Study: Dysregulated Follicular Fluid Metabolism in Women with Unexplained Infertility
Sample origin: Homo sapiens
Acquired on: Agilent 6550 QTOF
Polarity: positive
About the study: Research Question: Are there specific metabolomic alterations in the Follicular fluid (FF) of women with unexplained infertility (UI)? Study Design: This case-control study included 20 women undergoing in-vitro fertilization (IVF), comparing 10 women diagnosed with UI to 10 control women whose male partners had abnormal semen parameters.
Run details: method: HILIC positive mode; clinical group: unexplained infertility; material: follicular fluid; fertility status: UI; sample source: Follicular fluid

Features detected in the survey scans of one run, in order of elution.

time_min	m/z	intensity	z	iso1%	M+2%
11.88	316.136	1.1e4	-	-	-
11.88	280.117	1.1e4	-	-	-
11.88	479.170	8.4e3	-	-	-
11.88	216.085	5.8e3	-	-	-
11.88	321.083	5.2e3	-	-	-
11.88	236.109	4.4e3	-	-	-
11.88	251.080	4.0e3	-	-	-
11.88	564.312	3.3e3	-	-	-
11.88	362.099	3.2e3	-	-	-
11.88	286.089	2.7e3	-	-	-
11.88	179.069	2.5e3	-	-	-
11.94	150.076	1.6e4	-	-	-
11.94	234.094	1.0e4	-	-	-
11.94	215.051	8.8e3	-	-	-
11.94	174.083	7.4e3	-	-	-
11.94	309.097	7.3e3	-	-	-
11.94	459.090	5.0e3	-	-	-
11.94	238.109	4.7e3	-	-	-
11.94	258.132	4.4e3	-	-	-
11.94	484.291	4.0e3	-	-	-
11.94	179.064	3.0e3	-	-	-
11.94	179.036	2.9e3	-	-	-
11.94	206.066	2.5e3	-	-	-
11.94	231.142	2.5e3	-	-	-
11.99	237.059	1.7e4	-	-	-
11.99	393.100	1.2e4	-	-	-
11.99	288.107	8.4e3	-	-	-
11.99	175.072	5.5e3	-	-	-
11.99	351.201	5.3e3	-	-	-
11.99	353.105	5.1e3	-	-	-
11.99	296.123	4.8e3	-	-	-
11.99	320.128	2.7e3	-	-	-
11.99	213.065	2.7e3	-	-	-
11.99	549.300	2.6e3	-	-	-
11.99	564.350	2.5e3	-	-	-
11.99	373.186	2.3e3	-	-	-
12.07	458.149	7.5e3	-	-	-
12.07	208.059	5.3e3	-	-	-
12.07	409.071	5.3e3	-	-	-
12.07	511.138	4.1e3	-	-	-
